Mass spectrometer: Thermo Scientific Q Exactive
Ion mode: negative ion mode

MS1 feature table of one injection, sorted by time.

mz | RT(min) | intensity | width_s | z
278.000 | 8.68 | 6.1e4 | 14 | -
427.118 | 8.68 | 5.7e4 | 11 | -
577.204 | 8.68 | 5.0e4 | 11 | -
145.087 | 8.68 | 4.8e4 | 31 | -
367.106 | 8.68 | 4.6e4 | 10 | -
165.041 | 8.68 | 4.6e4 | 30 | -
239.059 | 8.68 | 4.2e4 | 14 | -
158.989 | 8.68 | 4.1e4 | 91 | -
226.068 | 8.68 | 3.9e4 | 13 | -
189.077 | 8.68 | 3.8e4 | 15 | -
211.134 | 8.68 | 3.8e4 | 36 | -
119.050 | 8.71 | 3.5e5 | 14 | 1
249.049 | 8.71 | 3.2e5 | 21 | 1
165.006 | 8.71 | 2.2e5 | 8 | -
262.049 | 8.71 | 1.3e5 | 17 | -
159.093 | 8.71 | 8.2e4 | 14 | -
205.050 | 8.71 | 7.6e4 | 20 | -
130.066 | 8.71 | 7.1e4 | 15 | -
149.061 | 8.71 | 4.2e4 | 18 | -
467.111 | 8.71 | 4.0e4 | 13 | -
435.115 | 8.71 | 3.6e4 | 10 | -
132.868 | 8.73 | 4.2e5 | 41 | -
260.059 | 8.73 | 3.8e5 | 14 | 1
112.052 | 8.73 | 3.7e5 | 7 | -
329.151 | 8.73 | 3.4e5 | 13 | 1
125.900 | 8.73 | 3.1e5 | 21 | -
134.865 | 8.73 | 2.8e5 | 27 | -
390.144 | 8.73 | 2.7e5 | 13 | 1
203.174 | 8.73 | 1.9e5 | 10 | -
328.078 | 8.73 | 1.4e5 | 20 | -
391.125 | 8.73 | 1.1e5 | 15 | -
127.897 | 8.73 | 1.0e5 | 20 | -
302.107 | 8.73 | 9.5e4 | 11 | -
145.050 | 8.73 | 8.8e4 | 40 | -
128.045 | 8.73 | 8.1e4 | 156 | -
232.069 | 8.73 | 8.1e4 | 24 | -
235.974 | 8.73 | 7.6e4 | 57 | -
433.135 | 8.73 | 7.0e4 | 13 | -
299.070 | 8.73 | 7.0e4 | 10 | -
166.014 | 8.73 | 6.8e4 | 34 | -
385.108 | 8.73 | 6.6e4 | 15 | -
338.037 | 8.73 | 6.5e4 | 13 | -
344.026 | 8.73 | 5.7e4 | 18 | -
163.064 | 8.73 | 5.6e4 | 15 | -
449.084 | 8.73 | 5.5e4 | 10 | -
378.215 | 8.73 | 5.4e4 | 11 | -
98.949 | 8.73 | 5.3e4 | 28 | -
172.142 | 8.73 | 5.1e4 | 20 | -
589.160 | 8.73 | 4.4e4 | 4 | -
411.141 | 8.73 | 3.7e4 | 11 | -
108.022 | 8.73 | 3.7e4 | 48 | -
101.061 | 8.75 | 3.5e5 | 20 | -
322.061 | 8.75 | 3.0e5 | 18 | 1
118.066 | 8.75 | 2.7e5 | 15 | 1
248.054 | 8.75 | 2.5e5 | 20 | 1
125.899 | 8.75 | 2.1e5 | 23 | -
130.060 | 8.75 | 1.5e5 | 117 | -
280.050 | 8.75 | 1.3e5 | 21 | -
306.083 | 8.75 | 1.3e5 | 21 | -
146.061 | 8.75 | 1.3e5 | 20 | -
136.863 | 8.75 | 1.3e5 | 23 | -
550.149 | 8.75 | 9.7e4 | 10 | -
385.070 | 8.75 | 8.6e4 | 13 | -
218.093 | 8.75 | 8.3e4 | 65 | -
157.077 | 8.75 | 6.0e4 | 18 | -
117.035 | 8.75 | 5.7e4 | 20 | -
155.108 | 8.75 | 5.7e4 | 39 | -
114.936 | 8.75 | 5.7e4 | 7 | -
141.056 | 8.75 | 4.8e4 | 53 | -
160.936 | 8.75 | 4.2e4 | 13 | -
232.059 | 8.75 | 3.7e4 | 15 | -
538.193 | 8.75 | 3.7e4 | 8 | -
180.030 | 8.75 | 3.7e4 | 113 | -
146.046 | 8.78 | 2.5e5 | 10 | -
122.033 | 8.78 | 2.1e5 | 280 | -
134.866 | 8.78 | 1.9e5 | 23 | -
135.971 | 8.78 | 1.5e5 | 92 | -
202.991 | 8.78 | 8.8e4 | 8 | -
200.048 | 8.78 | 6.0e4 | 11 | -
146.989 | 8.78 | 6.0e4 | 14 | -
341.031 | 8.78 | 5.5e4 | 14 | -
158.939 | 8.78 | 5.4e4 | 20 | -
136.862 | 8.78 | 5.3e4 | 20 | -
236.953 | 8.78 | 3.8e4 | 27 | -
286.067 | 8.80 | 1.8e5 | 21 | -
280.012 | 8.80 | 1.6e5 | 15 | -
224.027 | 8.80 | 9.0e4 | 20 | -
147.946 | 8.80 | 5.2e4 | 21 | -
125.036 | 8.80 | 5.1e4 | 17 | -
327.995 | 8.80 | 4.6e4 | 26 | -
235.979 | 8.80 | 4.5e4 | 14 | -
343.032 | 8.80 | 4.3e4 | 20 | -
213.015 | 8.80 | 4.3e4 | 28 | -
190.026 | 8.80 | 4.2e4 | 28 | -
117.019 | 8.82 | 2.5e5 | 96 | -
130.051 | 8.82 | 1.8e5 | 21 | -
137.036 | 8.82 | 1.2e5 | 28 | -
189.070 | 8.82 | 9.5e4 | 11 | -
183.102 | 8.82 | 9.0e4 | 117 | -
233.057 | 8.82 | 8.6e4 | 13 | -
352.039 | 8.82 | 7.5e4 | 23 | -
205.067 | 8.82 | 4.6e4 | 21 | -
404.064 | 8.82 | 3.9e4 | 14 | -
238.040 | 8.85 | 8.9e4 | 23 | -
164.042 | 8.85 | 4.0e4 | 6 | -
93.046 | 8.87 | 6.9e4 | 10 | -
216.901 | 8.87 | 4.2e4 | 46 | -
105.979 | 8.87 | 4.0e4 | 31 | -
220.996 | 8.90 | 8.9e4 | 53 | -
145.050 | 8.90 | 7.3e4 | 16 | -
362.054 | 8.90 | 4.7e4 | 24 | -
219.007 | 8.90 | 4.4e4 | 51 | -
175.996 | 8.90 | 3.9e4 | 46 | -
233.064 | 8.90 | 3.9e4 | 21 | -
141.070 | 8.92 | 1.8e5 | 33 | -
310.029 | 8.92 | 1.0e5 | 28 | -
127.040 | 8.92 | 9.0e4 | 148 | -
299.006 | 8.92 | 6.2e4 | 21 | -
217.105 | 8.92 | 4.0e4 | 44 | -
134.025 | 8.92 | 4.0e4 | 114 | -
112.052 | 8.94 | 3.3e5 | 16 | -
94.005 | 8.94 | 1.0e5 | 118 | -
256.996 | 8.94 | 6.5e4 | 13 | -
376.000 | 8.94 | 4.4e4 | 17 | -
166.062 | 8.94 | 4.0e4 | 121 | -
143.021 | 8.97 | 1.1e5 | 170 | -
228.932 | 8.97 | 9.2e4 | 13 | -
260.083 | 8.97 | 6.8e4 | 20 | -
222.937 | 8.97 | 4.3e4 | 13 | -
80.917 | 8.97 | 4.0e4 | 28 | -
246.981 | 8.99 | 9.6e4 | 16 | -
123.989 | 8.99 | 6.9e4 | 14 | -
180.926 | 8.99 | 6.3e4 | 13 | -
240.964 | 8.99 | 4.3e4 | 9 | -
270.942 | 9.01 | 6.5e4 | 16 | -
286.974 | 9.01 | 5.2e4 | 10 | -
121.072 | 9.01 | 4.0e4 | 76 | -
242.078 | 9.04 | 2.9e5 | 11 | 1
109.041 | 9.04 | 1.0e5 | 121 | -
114.020 | 9.04 | 9.7e4 | 151 | -
82.030 | 9.04 | 6.4e4 | 24 | -
116.043 | 9.04 | 5.6e4 | 21 | -
207.077 | 9.04 | 5.6e4 | 17 | -
190.051 | 9.04 | 5.6e4 | 11 | -
155.071 | 9.04 | 4.9e4 | 225 | -
295.166 | 9.04 | 4.8e4 | 11 | -
162.056 | 9.04 | 4.8e4 | 21 | -
91.030 | 9.04 | 3.9e4 | 28 | -
265.075 | 9.06 | 1.6e5 | 142 | -
317.148 | 9.06 | 1.6e5 | 13 | 1
411.107 | 9.06 | 9.6e4 | 11 | -
126.020 | 9.06 | 7.4e4 | 21 | -
289.080 | 9.06 | 7.0e4 | 10 | -
99.047 | 9.06 | 5.8e4 | 127 | -
173.118 | 9.06 | 4.9e4 | 80 | -
294.179 | 9.06 | 4.3e4 | 13 | -
175.984 | 9.06 | 4.1e4 | 14 | -
159.015 | 9.06 | 3.9e4 | 16 | -
130.105 | 9.09 | 2.3e5 | 7 | -
130.110 | 9.09 | 1.8e5 | 8 | -
130.118 | 9.09 | 7.3e4 | 15 | -
185.118 | 9.09 | 7.2e4 | 155 | -
339.200 | 9.09 | 5.5e4 | 8 | -
115.921 | 9.09 | 4.5e4 | 15 | -
227.202 | 9.11 | 2.2e5 | 294 | -
294.094 | 9.11 | 1.2e5 | 14 | -
199.055 | 9.11 | 1.0e5 | 30 | -
120.020 | 9.11 | 9.5e4 | 8 | -
190.043 | 9.11 | 8.4e4 | 17 | -
161.036 | 9.11 | 7.1e4 | 102 | -
450.191 | 9.11 | 5.7e4 | 11 | -
159.103 | 9.11 | 5.2e4 | 40 | -
179.038 | 9.13 | 4.2e5 | 56 | -
317.102 | 9.13 | 2.6e5 | 11 | -
272.099 | 9.13 | 2.5e5 | 17 | -
357.109 | 9.13 | 2.3e5 | 17 | 1
252.083 | 9.13 | 2.2e5 | 17 | -
246.028 | 9.13 | 1.6e5 | 15 | -
317.139 | 9.13 | 1.6e5 | 8 | -
253.217 | 9.13 | 1.5e5 | 44 | 1
448.196 | 9.13 | 1.5e5 | 10 | -
323.156 | 9.13 | 1.3e5 | 11 | -
359.150 | 9.13 | 1.3e5 | 14 | -
299.138 | 9.13 | 9.4e4 | 10 | -
365.167 | 9.13 | 8.5e4 | 7 | -
248.024 | 9.13 | 7.8e4 | 11 | -
279.233 | 9.13 | 7.8e4 | 24 | -
248.057 | 9.13 | 7.6e4 | 8 | -
370.079 | 9.13 | 7.4e4 | 10 | -
307.047 | 9.13 | 7.3e4 | 11 | -
297.243 | 9.13 | 7.3e4 | 17 | -
328.069 | 9.13 | 7.2e4 | 20 | -
310.042 | 9.13 | 6.6e4 | 14 | -
421.226 | 9.13 | 6.6e4 | 6 | -
193.096 | 9.13 | 5.8e4 | 7 | -
436.240 | 9.13 | 5.6e4 | 8 | -
399.142 | 9.13 | 5.0e4 | 11 | -
131.042 | 9.16 | 4.3e5 | 15 | 1
188.046 | 9.16 | 3.0e5 | 15 | -
214.070 | 9.16 | 2.6e5 | 17 | -
